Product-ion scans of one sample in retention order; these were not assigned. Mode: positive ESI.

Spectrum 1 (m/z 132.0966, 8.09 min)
**Large, above 20% of base peak** 86.0945, 100.0104, 111.0206, 118.9440, 121.0284, 132.0983
**Medium, 5-20%** 115.9614

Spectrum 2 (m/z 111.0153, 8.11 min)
**Large, above 20% of base peak** 98.9575, 109.0063
**Medium, 5-20%** 95.9816

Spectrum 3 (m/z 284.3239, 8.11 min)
**Large, above 20% of base peak** 75.0559, 116.9694, 218.8665, 238.8865, 261.9020, 268.2630, 284.3273
**Medium, 5-20%** 220.8745, 247.2355

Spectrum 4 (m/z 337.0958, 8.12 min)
**Large, above 20% of base peak** 123.1170, 335.2327, 337.0989
**Medium, 5-20%** 192.9953, 235.2159, 265.1363, 300.7953
**Small, below 5%** 160.9043

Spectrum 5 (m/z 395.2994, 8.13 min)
**Large, above 20% of base peak** 239.1051, 329.2316, 340.8574, 346.3369, 349.8376, 352.8144, 353.2843, 372.2121, 383.1953, 393.2929

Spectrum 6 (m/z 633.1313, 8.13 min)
**Large, above 20% of base peak** 117.1246, 190.9005, 197.1265, 263.2348, 276.1871, 298.0779, 299.0771, 375.1713, 465.3656, 630.4189

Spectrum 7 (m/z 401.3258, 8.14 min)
**Large, above 20% of base peak** 121.9660, 173.1272, 189.1341, 262.8586, 284.8071, 379.8390, 381.3499, 399.2527, 399.3133, 399.3456

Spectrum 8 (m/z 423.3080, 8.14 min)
**Large, above 20% of base peak** 202.8530, 242.9253, 295.1199, 309.3370, 356.3097, 396.2350, 398.2346, 421.3267

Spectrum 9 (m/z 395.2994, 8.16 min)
**Large, above 20% of base peak** 116.9696, 123.0812, 175.1042, 253.0710, 335.8263, 354.2876, 354.3837, 367.2018, 392.7440, 393.2985

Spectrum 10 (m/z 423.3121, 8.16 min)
**Large, above 20% of base peak** 113.1300, 191.0167, 222.9156, 233.1971, 325.2902, 339.3223, 378.2312, 395.2290, 396.2412, 400.2329

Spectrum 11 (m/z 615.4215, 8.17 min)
**Large, above 20% of base peak** 107.0697, 163.0724, 170.1930, 227.0155, 311.9161, 329.2376, 469.2919, 577.4674, 598.5680, 613.4111

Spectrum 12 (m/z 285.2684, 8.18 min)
**Large, above 20% of base peak** 96.0852, 97.1009, 159.1344, 223.2087, 238.8687, 261.8965, 261.9598, 279.9071
**Medium, 5-20%** 186.1574

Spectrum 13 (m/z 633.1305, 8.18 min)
**Large, above 20% of base peak** 87.0459, 133.0695, 213.1359, 279.1911, 300.0587, 305.1812, 416.6924, 630.4451, 631.4208, 633.1342

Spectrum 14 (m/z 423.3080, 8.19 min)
**Large, above 20% of base peak** 149.0107, 166.0584, 216.9269, 231.0987, 302.8231, 350.1603, 395.2237, 402.2585, 403.2498, 421.3231

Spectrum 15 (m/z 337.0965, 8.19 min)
**Large, above 20% of base peak** 151.0940, 162.9046, 180.9170, 186.0937, 279.1452, 303.2287, 335.2565, 335.2982
**Medium, 5-20%** 319.8810

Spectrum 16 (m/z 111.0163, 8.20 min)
**Large, above 20% of base peak** 98.9598, 99.9475, 105.0049, 108.9703

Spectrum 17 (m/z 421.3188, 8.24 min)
**Large, above 20% of base peak** 242.8497, 400.2359, 421.3221
**Medium, 5-20%** 189.0053, 207.0960, 253.9076, 285.0630, 374.8214, 387.8370, 395.2374

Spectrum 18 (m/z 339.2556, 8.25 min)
**Large, above 20% of base peak** 176.1054, 337.0960, 337.2405
**Medium, 5-20%** 189.9648

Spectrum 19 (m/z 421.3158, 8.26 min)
**Large, above 20% of base peak** 90.9950, 93.0694, 174.1270, 301.8845, 347.7896, 348.7825, 391.2245, 405.2788, 410.2200, 419.3268

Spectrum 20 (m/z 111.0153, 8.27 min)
**Large, above 20% of base peak** 105.0459

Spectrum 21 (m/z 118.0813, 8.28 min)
**Large, above 20% of base peak** 110.0174

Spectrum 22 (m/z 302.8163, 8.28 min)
**Large, above 20% of base peak** 131.0733, 164.0834, 211.8879, 256.8910, 261.8975
**Medium, 5-20%** 279.1628, 280.7326, 301.1545
**Small, below 5%** 279.8303

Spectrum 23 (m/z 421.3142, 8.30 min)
**Large, above 20% of base peak** 149.0180, 173.1300, 173.2189, 184.8760, 306.2098, 334.8055, 395.2291
**Medium, 5-20%** 376.8231, 376.8824

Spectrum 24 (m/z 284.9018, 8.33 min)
**Large, above 20% of base peak** 196.9733, 210.8849, 214.9831, 220.0160, 230.8901, 237.9987, 244.1871, 261.8947, 263.8870, 266.2478

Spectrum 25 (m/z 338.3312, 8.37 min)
**Large, above 20% of base peak** 95.0849, 184.8934, 190.8999, 226.2135, 277.1299, 282.2780, 303.3090, 305.9424, 312.9090, 321.3122

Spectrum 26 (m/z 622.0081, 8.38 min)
**Large, above 20% of base peak** 147.1181, 231.0937, 235.1591, 243.9427, 295.9344, 303.8553, 331.9479, 540.0207, 542.0037, 542.9462

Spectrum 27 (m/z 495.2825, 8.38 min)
**Large, above 20% of base peak** 125.0897, 162.9052, 248.1613, 267.1599, 282.8788, 298.2816, 320.8939, 413.2671, 439.3618, 492.3409

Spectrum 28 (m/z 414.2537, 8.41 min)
**Large, above 20% of base peak** 80.9482, 95.0769, 107.9651, 135.1099, 148.9326, 202.1621, 233.2257, 281.1760, 396.3700, 397.3813

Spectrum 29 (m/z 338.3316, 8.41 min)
**Large, above 20% of base peak** 121.1047, 142.1229, 165.1644, 254.2502, 296.8718, 300.8815, 303.2234, 303.3291, 321.3130, 322.3183

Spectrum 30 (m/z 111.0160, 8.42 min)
**Large, above 20% of base peak** 110.0715, 111.0655, 111.0890

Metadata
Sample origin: Homo sapiens
Instrument: maXis
Preparation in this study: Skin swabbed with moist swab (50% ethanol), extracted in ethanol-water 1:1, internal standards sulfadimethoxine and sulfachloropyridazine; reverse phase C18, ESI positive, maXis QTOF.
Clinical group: healthy
Material: facial skin swab
Extract: ethanol-water 1:1
Method: C18 reverse phase, ESI positive, maXis
Project: Shiseido skin samples
